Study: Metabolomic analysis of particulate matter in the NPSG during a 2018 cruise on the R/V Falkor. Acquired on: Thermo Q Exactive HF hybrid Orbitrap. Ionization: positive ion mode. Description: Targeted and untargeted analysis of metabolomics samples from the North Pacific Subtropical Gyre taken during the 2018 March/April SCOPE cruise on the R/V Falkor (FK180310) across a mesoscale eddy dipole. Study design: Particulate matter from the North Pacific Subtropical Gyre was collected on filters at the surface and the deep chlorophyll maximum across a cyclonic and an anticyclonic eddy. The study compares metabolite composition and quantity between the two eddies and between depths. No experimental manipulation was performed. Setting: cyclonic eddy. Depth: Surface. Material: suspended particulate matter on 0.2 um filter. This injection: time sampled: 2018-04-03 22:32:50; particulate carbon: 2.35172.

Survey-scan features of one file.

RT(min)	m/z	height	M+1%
2.76	157.122	5.7e4	-
2.76	212.136	5.2e4	-
2.76	434.275	5.0e4	-
2.76	169.069	4.7e4	-
2.76	203.139	4.4e4	-
2.76	338.181	4.3e4	-
2.78	385.221	5.8e4	-
2.78	220.154	5.6e4	-
2.79	140.107	4.1e4	-
2.83	167.118	5.2e4	-
2.83	345.190	4.8e4	-
2.84	198.113	4.7e4	-
2.86	151.098	4.1e4	-
2.87	188.092	4.6e4	-
2.89	170.118	2.8e5	-
2.89	187.144	6.2e4	-
2.90	181.122	3.2e5	-
2.90	124.042	2.7e5	-
2.90	208.133	8.9e4	-
2.90	87.056	7.3e4	-
2.90	222.149	6.4e4	-
2.90	137.133	6.1e4	-
2.90	380.875	6.0e4	-
2.90	310.310	5.8e4	-
2.90	220.118	5.5e4	-
2.90	259.154	5.5e4	-
2.90	323.147	4.5e4	-
2.90	154.094	4.1e4	-
2.92	252.109	2.5e5	-
2.92	128.071	8.6e4	-
2.92	396.223	5.5e4	-
2.92	318.228	5.3e4	-
2.92	397.183	5.1e4	-
2.92	107.050	5.0e4	-
2.93	136.062	8.2e4	-
2.93	149.082	5.4e4	-
2.93	235.132	5.3e4	-
2.95	103.956	1.1e5	-
2.95	124.112	6.8e4	-
2.95	193.086	5.1e4	-
2.95	411.989	4.8e4	-
2.96	259.202	1.8e5	-
2.96	106.065	5.1e4	-
2.96	388.233	5.1e4	-
2.98	198.113	4.6e4	-
3.01	145.986	1.6e5	-
3.01	237.911	8.1e4	-
3.03	93.045	9.6e4	-
3.03	195.081	7.4e4	-
3.03	300.180	5.7e4	-
3.03	165.071	4.6e4	-
3.04	105.954	4.8e4	-
3.06	122.043	4.5e4	-
3.06	90.055	4.5e4	-
3.07	82.538	4.8e4	-
3.09	362.181	7.5e4	-
3.09	121.966	5.9e4	-
3.09	126.092	5.2e4	-
3.09	265.143	4.6e4	-
3.12	172.087	1.8e5	-
3.12	249.154	8.6e4	-
3.12	125.079	6.1e4	-
3.12	232.191	5.6e4	-
3.12	309.131	4.8e4	-
3.12	142.086	4.7e4	-
3.12	323.185	4.1e4	-
3.13	154.077	1.1e5	-
3.13	93.041	6.5e4	-
3.16	268.154	5.3e4	-
3.18	404.228	6.4e4	-
3.18	172.116	6.2e4	-
3.18	284.149	4.9e4	-
3.19	99.081	2.2e5	-
3.19	116.071	1.9e5	-
3.19	192.106	9.8e4	-
3.19	251.985	6.3e4	-
3.19	265.143	6.0e4	-
3.19	149.060	5.6e4	-
3.19	85.029	5.5e4	-
3.19	343.211	5.2e4	-
3.19	381.189	4.9e4	-
3.19	165.071	4.8e4	-
3.19	118.123	4.7e4	-
3.19	188.092	4.4e4	-
3.21	153.102	5.9e4	-
3.21	281.174	5.0e4	-
3.21	198.113	4.8e4	-
3.22	172.091	9.6e4	-
3.22	404.264	6.0e4	-
3.22	123.007	5.6e4	-
3.22	402.248	5.5e4	-
3.22	310.310	5.3e4	-
3.22	223.169	5.0e4	-
3.22	318.228	4.9e4	-
3.22	128.107	4.8e4	-
3.22	136.087	4.6e4	-
3.24	383.153	1.1e5	-
3.24	154.080	8.9e4	-
3.24	114.559	7.6e4	-
3.24	127.033	6.6e4	-
